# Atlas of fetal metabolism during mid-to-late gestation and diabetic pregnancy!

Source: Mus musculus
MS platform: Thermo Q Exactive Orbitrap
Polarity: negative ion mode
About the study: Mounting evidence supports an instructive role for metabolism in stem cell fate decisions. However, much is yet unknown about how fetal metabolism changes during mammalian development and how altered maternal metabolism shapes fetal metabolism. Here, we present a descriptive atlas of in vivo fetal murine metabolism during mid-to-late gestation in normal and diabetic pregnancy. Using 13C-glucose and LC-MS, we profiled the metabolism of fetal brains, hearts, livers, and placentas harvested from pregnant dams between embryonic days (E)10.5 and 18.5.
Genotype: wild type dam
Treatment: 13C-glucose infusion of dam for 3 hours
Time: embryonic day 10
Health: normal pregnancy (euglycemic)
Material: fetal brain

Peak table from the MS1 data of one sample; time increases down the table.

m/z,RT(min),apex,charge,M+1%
183.0274,14.37,9.3e4,-,-
388.8911,14.37,9.4e3,-,-
140.9643,14.43,1.5e5,-,-
74.9924,14.43,8.7e4,-,-
132.9830,14.43,3.2e4,-,-
268.0708,14.43,2.7e4,-,-
172.9754,14.43,2.0e4,-,-
172.9162,14.43,1.7e4,-,-
242.9777,14.43,1.4e4,-,-
134.9805,14.43,9.6e3,-,-
133.9838,14.43,9.6e3,-,-
182.9914,14.49,8.0e4,-,-
148.9606,14.49,3.2e4,-,-
184.9888,14.49,2.8e4,-,-
182.9793,14.49,2.0e4,-,-
156.9385,14.49,1.7e4,-,-
184.9337,14.54,2.9e4,-,-
95.0036,14.54,1.9e4,-,-
156.9476,14.54,1.7e4,-,-
166.1100,14.54,9.3e3,-,-
166.0299,14.54,9.2e3,-,-
96.9929,14.54,8.7e3,-,-
134.9597,14.60,5.4e4,-,-
420.7925,14.60,1.2e4,-,-
96.9788,14.60,8.9e3,-,-
398.8235,14.66,6.3e4,-,-
209.8923,14.66,2.3e4,-,-
141.9651,14.66,1.8e4,-,-
430.8728,14.66,1.7e4,-,-
198.9078,14.66,1.3e4,-,-
420.8055,14.66,1.3e4,-,-
407.9011,14.72,1.9e4,-,-
348.8608,14.72,1.1e4,-,-
90.9700,14.78,1.7e5,-,-
174.9610,14.78,8.7e3,-,-
206.0458,14.90,6.0e4,-,-
212.9496,14.90,1.8e4,-,-
350.8938,14.90,1.2e4,-,-
256.8900,14.90,1.2e4,-,-
94.9691,14.96,2.0e4,-,-
214.9329,14.96,1.9e4,-,-
150.9368,14.96,1.3e4,-,-
392.8626,15.02,2.4e4,-,-
94.9545,15.02,2.0e4,-,-
190.9179,15.02,1.3e4,-,-
94.9821,15.02,1.2e4,-,-
165.9965,15.02,9.2e3,-,-
372.9140,15.02,9.0e3,-,-
154.9710,15.08,1.7e4,-,-
234.9318,15.08,1.5e4,-,-
330.9214,15.08,1.3e4,-,-
313.9304,15.08,9.9e3,-,-
262.9030,15.08,9.1e3,-,-
292.9159,15.08,8.6e3,-,-
328.9244,15.13,1.4e5,-,-
406.9016,15.13,9.8e4,-,-
182.9965,15.13,3.0e4,-,-
184.9866,15.13,2.9e4,-,-
329.9238,15.13,2.5e4,-,-
251.9467,15.13,1.9e4,-,-
184.9510,15.13,1.9e4,-,-
330.9131,15.13,1.8e4,-,-
354.9033,15.13,1.0e4,-,-
256.9154,15.13,9.9e3,-,-
456.8255,15.13,9.3e3,-,-
184.9946,15.13,9.0e3,-,-
235.9529,15.19,5.2e4,-,-
154.9585,15.19,4.0e4,-,-
194.9392,15.19,2.6e4,-,-
188.9535,15.19,1.9e4,-,-
414.8441,15.19,1.8e4,-,-
272.9162,15.19,1.5e4,-,-
182.9819,15.19,1.2e4,-,-
174.9733,15.19,8.6e3,-,-
250.9472,15.25,1.9e5,-,-
172.9692,15.25,1.7e5,-,-
185.0258,15.25,2.7e4,-,-
252.9433,15.25,2.0e4,-,-
142.9619,15.25,2.0e4,-,-
416.8330,15.25,1.6e4,-,-
305.9936,15.25,1.3e4,-,-
118.0077,15.25,1.2e4,-,-
270.8925,15.25,1.1e4,-,-
394.8589,15.25,1.0e4,-,-
232.9489,15.25,8.7e3,-,-
290.8932,15.25,8.3e3,-,-
314.8855,15.31,6.5e4,-,-
372.8756,15.31,1.7e4,-,-
315.8848,15.31,1.3e4,-,-
215.0665,15.31,8.7e3,-,-
332.8957,15.37,3.2e4,-,-
158.9748,15.37,2.7e4,-,-
388.8532,15.37,1.1e4,-,-
198.9485,15.37,1.1e4,-,-
276.9257,15.37,1.0e4,-,-
156.9419,15.42,1.6e5,-,-
173.9689,15.42,9.7e3,-,-
182.8998,15.48,5.5e4,-,-
184.8958,15.48,1.8e4,-,-
152.9823,15.48,1.8e4,-,-
316.8814,15.48,1.2e4,-,-
94.9555,15.48,1.1e4,-,-
215.0464,15.48,1.1e4,-,-
175.9319,15.48,9.7e3,-,-
274.9183,15.48,9.5e3,-,-
232.9363,15.48,9.4e3,-,-
156.9539,15.48,8.4e3,-,-
182.9563,15.54,6.1e4,-,-
105.9345,15.54,2.7e4,-,-
336.8674,15.54,2.2e4,-,-
123.9451,15.54,2.2e4,-,-
354.8780,15.59,4.2e4,-,-
280.9045,15.66,2.4e4,-,-
280.8727,15.66,1.4e4,-,-
255.9182,15.66,1.3e4,-,-
148.0603,15.66,8.6e3,-,-
254.9186,15.71,1.1e5,-,-
258.8913,15.71,2.2e4,-,-
192.9749,15.71,1.1e4,-,-
194.9513,15.77,8.8e4,-,-
238.9480,15.77,1.7e4,-,-
356.8668,15.77,1.2e4,-,-
258.9474,15.77,1.1e4,-,-
258.9028,15.77,8.7e3,-,-
189.9576,15.83,2.3e4,-,-
282.9058,15.83,1.7e4,-,-
224.9471,15.83,1.4e4,-,-
280.8818,15.83,1.4e4,-,-
227.9152,15.83,1.4e4,-,-
320.8903,15.83,1.3e4,-,-
231.9144,15.83,1.2e4,-,-
346.8764,15.83,1.2e4,-,-
346.8442,15.83,1.2e4,-,-
304.9196,15.83,1.1e4,-,-
156.9508,15.83,8.6e3,-,-
180.9571,15.89,1.4e5,1,13
222.9143,15.89,1.3e5,-,-
116.9582,15.89,7.2e4,-,-
294.9111,15.89,3.6e4,-,-
276.9011,15.89,2.3e4,-,-
288.8947,15.89,2.1e4,-,-
342.8722,15.89,1.8e4,-,-
316.8930,15.89,1.7e4,-,-
240.8892,15.89,1.6e4,-,-
460.8420,15.89,1.4e4,-,-
167.9432,15.89,1.1e4,-,-
436.8266,15.89,1.1e4,-,-
271.9077,15.89,9.8e3,-,-
216.9339,15.89,9.7e3,-,-
209.0898,15.89,8.6e3,-,-
246.9293,15.94,1.4e5,1,14
224.9150,15.94,1.0e5,-,-
310.8771,15.94,8.4e4,-,-
328.8784,15.94,8.1e4,-,-
262.9072,15.94,4.7e4,-,-
312.0107,15.94,4.7e4,-,-
288.8864,15.94,4.1e4,-,-
306.8967,15.94,3.6e4,-,-
234.9441,15.94,3.5e4,-,-
300.9161,15.94,3.4e4,-,-
377.9822,15.94,3.0e4,-,-
260.9229,15.94,2.2e4,-,-
184.9513,15.94,1.9e4,-,-
286.9221,15.94,1.9e4,-,-
426.8548,15.94,1.9e4,-,-
247.9113,15.94,1.8e4,-,-
382.8651,15.94,1.3e4,-,-
250.9200,16.00,9.2e4,-,-
312.9012,16.00,8.3e4,-,-
416.8411,16.00,7.9e4,-,-
370.8717,16.00,7.7e4,-,-
264.9079,16.00,7.6e4,-,-
394.8494,16.00,6.8e4,-,-
330.8795,16.00,5.4e4,-,-
352.8936,16.00,5.2e4,-,-
418.8659,16.00,4.3e4,-,-
434.8415,16.00,4.3e4,-,-
239.9289,16.00,3.8e4,-,-
500.8132,16.00,3.6e4,-,-
300.8933,16.00,1.8e4,-,-
336.8879,16.06,1.1e5,-,-
303.9018,16.06,1.0e5,-,-
356.8843,16.06,9.5e4,-,-
344.8762,16.06,9.1e4,-,-
462.8483,16.06,8.0e4,-,-
364.8724,16.06,7.1e4,-,-
408.8541,16.06,6.6e4,-,-
417.8542,16.06,5.8e4,-,-
436.8439,16.06,5.6e4,-,-
456.8333,16.06,3.8e4,-,-
283.9059,16.06,3.7e4,-,-
313.9018,16.06,3.4e4,-,-
258.9087,16.06,2.8e4,-,-
304.9006,16.06,2.7e4,-,-
160.9482,16.06,2.6e4,-,-
522.8043,16.06,2.3e4,-,-
406.8692,16.06,2.3e4,-,-
432.8576,16.06,2.0e4,-,-
182.9362,16.11,9.8e4,-,-
495.8341,16.11,8.3e4,-,-
548.8154,16.11,6.5e4,-,-
442.8512,16.11,6.3e4,-,-
515.8297,16.11,6.2e4,-,-
538.8189,16.11,5.2e4,-,-
376.8611,16.11,4.4e4,-,-
452.8516,16.11,4.0e4,-,-
419.8658,16.11,4.0e4,-,-
91.0387,16.17,2.9e4,-,-
82.9731,16.22,1.7e5,-,-
134.9842,16.22,1.5e5,-,-
178.9742,16.22,4.3e4,-,-
182.8973,16.34,1.1e5,-,-
140.9581,16.40,2.5e5,-,-
122.9745,16.40,2.0e5,-,-
124.0002,16.45,3.2e5,-,-
401.0860,16.45,3.1e5,-,-
166.9484,16.45,3.0e5,-,-
207.0269,16.45,2.2e5,-,-
183.0239,16.45,2.0e5,-,-
188.9538,16.45,1.9e5,-,-
732.0910,16.45,1.9e5,-,-
290.9319,16.45,1.4e5,-,-
272.8727,16.45,9.3e4,-,-
877.7055,16.50,3.3e5,-,-
166.9786,16.50,3.1e5,-,-
754.0803,16.50,3.1e5,-,-
206.8702,16.50,3.0e5,-,-
334.8790,16.50,3.0e5,-,-
334.9221,16.50,2.9e5,-,-
228.9463,16.50,2.8e5,-,-
184.9003,16.50,2.8e5,-,-
310.9345,16.50,2.7e5,-,-
376.9057,16.50,2.7e5,-,-
122.9849,16.50,2.6e5,-,-
655.2880,16.50,2.5e5,-,-
188.9756,16.50,2.5e5,-,-
163.9929,16.50,2.5e5,-,-
122.9562,16.50,2.4e5,-,-
139.9928,16.50,2.4e5,-,-
789.4018,16.50,2.4e5,-,-
321.9141,16.50,2.3e5,-,-
140.9942,16.50,2.3e5,-,-
184.9923,16.50,2.2e5,-,-
228.9807,16.50,2.2e5,-,-
202.9516,16.50,2.1e5,-,-
347.7152,16.50,2.1e5,-,-
180.9598,16.50,2.1e5,-,-
983.6687,16.50,2.0e5,-,-
739.2574,16.50,2.0e5,-,-
228.9074,16.50,2.0e5,-,-
348.0602,16.50,1.9e5,-,-
122.9759,16.50,1.9e5,-,-
99.0413,16.50,1.9e5,-,-
312.7674,16.50,1.8e5,-,-
315.4011,16.50,1.8e5,-,-
367.6950,16.50,1.7e5,-,-
205.0060,16.50,1.6e5,-,-
143.9902,16.50,1.6e5,-,-
165.0133,16.50,1.6e5,-,-
555.8239,16.50,1.5e5,-,-
772.2428,16.50,1.5e5,2,103
367.8051,16.50,1.5e5,-,-
103.4113,16.50,1.5e5,-,-
440.6153,16.50,1.4e5,-,-
144.9546,16.50,1.4e5,-,-
312.8540,16.50,1.4e5,-,-
480.8515,16.50,1.3e5,-,-
291.8947,16.50,1.3e5,-,-
211.9517,16.50,1.3e5,-,-
825.2253,16.50,1.3e5,-,-
100.9776,16.50,1.2e5,-,-
73.9762,16.50,1.1e5,-,-
273.0426,16.50,7.7e4,-,-
431.8674,16.55,3.3e5,-,-
167.0143,16.55,3.3e5,-,-
674.7953,16.55,3.1e5,-,-
864.7135,16.55,3.0e5,-,-
271.9371,16.55,3.0e5,-,-
163.0148,16.55,2.9e5,-,-
727.7770,16.55,2.8e5,-,-
131.9665,16.55,2.7e5,-,-
164.9769,16.55,2.7e5,-,-
270.9783,16.55,2.7e5,-,-
465.8543,16.55,2.6e5,-,-
166.9634,16.55,2.5e5,-,-
109.9846,16.55,2.5e5,-,-
886.7243,16.55,2.4e5,-,-
633.2932,16.55,2.3e5,-,-
866.7156,16.55,2.2e5,-,-
838.0568,16.55,2.2e5,-,-
296.9185,16.55,2.1e5,-,-
454.3510,16.55,2.1e5,-,-
99.0049,16.55,2.1e5,-,-
495.8401,16.55,2.1e5,-,-
780.7584,16.55,2.0e5,-,-
266.9286,16.55,2.0e5,-,-
468.8543,16.55,2.0e5,-,-
100.2172,16.55,1.9e5,-,-
143.0312,16.55,1.9e5,-,-
833.7411,16.55,1.8e5,-,-
73.7258,16.55,1.7e5,-,-
286.9244,16.55,1.7e5,-,-
652.8139,16.55,1.7e5,-,-
91.2427,16.55,1.6e5,-,-
402.8831,16.55,1.6e5,-,-
372.8922,16.55,1.5e5,-,-
332.9001,16.55,1.5e5,-,-
91.6361,16.55,1.5e5,-,-
277.9161,16.55,1.5e5,-,-
769.7691,16.55,1.4e5,-,-
873.3766,16.55,1.3e5,-,-
180.9251,16.55,1.1e5,-,-
125.9795,16.55,1.1e5,-,-
171.9836,16.55,1.0e5,-,-
79.8624,16.55,9.7e4,-,-
162.9808,16.60,3.3e5,-,-
401.0733,16.60,3.2e5,-,-
206.9807,16.60,3.1e5,-,-
813.7331,16.60,2.9e5,-,-
420.8631,16.60,2.9e5,-,-
228.8834,16.60,2.8e5,-,-
335.0531,16.60,2.8e5,-,-
362.8906,16.60,2.7e5,-,-
140.9958,16.60,2.6e5,-,-
150.9612,16.60,2.4e5,-,-
200.9563,16.60,2.4e5,-,-
184.9951,16.60,2.3e5,-,-
261.9174,16.60,2.3e5,-,-
163.0130,16.60,2.2e5,-,-
323.9045,16.60,2.2e5,-,-
162.9518,16.60,2.1e5,-,-
855.7238,16.60,1.9e5,-,-
79.8634,16.60,1.9e5,-,-
347.9587,16.60,1.9e5,-,-
185.0316,16.60,1.7e5,-,-
416.8983,16.60,1.7e5,-,-
144.9938,16.60,1.6e5,-,-
83.7241,16.60,1.6e5,-,-
484.8307,16.60,1.5e5,-,-
248.9962,16.60,1.5e5,-,-
182.9987,16.60,1.4e5,-,-
312.9761,16.60,1.4e5,-,-
84.9893,16.60,1.4e5,-,-
294.8331,16.60,1.4e5,-,-
143.0060,16.60,1.0e5,-,-
686.2755,16.65,3.2e5,2,50
167.0122,16.65,3.2e5,-,-
162.9828,16.65,2.8e5,-,-
640.7771,16.65,2.6e5,-,-
166.9493,16.65,2.5e5,-,-
184.9413,16.65,2.1e5,-,-
144.9276,16.65,1.8e5,-,-
168.9718,16.65,1.5e5,-,-
199.9543,16.65,1.5e5,-,-
313.0575,16.65,1.1e5,-,-
166.9267,16.65,1.0e5,-,-
726.7460,16.70,2.7e5,-,-
693.7608,16.70,2.5e5,-,-
662.7734,16.70,2.4e5,-,-
746.7445,16.70,2.1e5,-,-
100.9898,16.70,2.0e5,-,-
534.8139,16.70,1.5e5,-,-
134.9718,16.70,1.4e5,-,-
144.9929,16.70,1.2e5,-,-
606.7872,16.76,3.2e5,-,-
668.7618,16.76,2.8e5,-,-
376.3700,16.76,2.6e5,-,-
141.0204,16.76,2.3e5,-,-
397.8619,16.76,2.2e5,-,-
465.8341,16.76,2.0e5,-,-
924.6793,16.76,1.6e5,-,-
359.8696,16.81,3.3e5,-,-
469.8226,16.81,2.4e5,-,-
962.6360,16.81,2.0e5,-,-
478.8414,16.81,1.7e5,-,-
564.7968,16.81,1.4e5,-,-
595.7827,16.81,1.3e5,-,-
145.0199,16.81,1.2e5,-,-
399.8623,16.81,1.2e5,-,-
244.8015,16.81,1.0e5,-,-
183.0284,16.81,1.0e5,-,-
584.8056,16.81,9.5e4,-,-
204.9017,16.86,2.1e5,-,-
872.6455,16.86,2.0e5,-,-
540.7769,16.86,1.6e5,-,-
309.8929,16.86,1.4e5,-,-
318.9217,16.86,1.3e5,-,-
350.8941,16.86,1.2e5,-,-
684.7352,16.86,1.2e5,-,-
405.8498,16.86,1.1e5,-,-
364.3607,16.86,1.0e5,-,-
284.8979,16.86,8.7e4,-,-
660.7168,16.92,2.6e5,-,-
269.9006,16.92,2.2e5,-,-
594.7450,16.92,1.8e5,-,-
766.6816,16.92,1.8e5,-,-
474.8053,16.92,1.7e5,-,-
391.8418,16.92,1.7e5,-,-
203.9283,16.92,1.2e5,-,-
494.8150,16.92,1.2e5,-,-
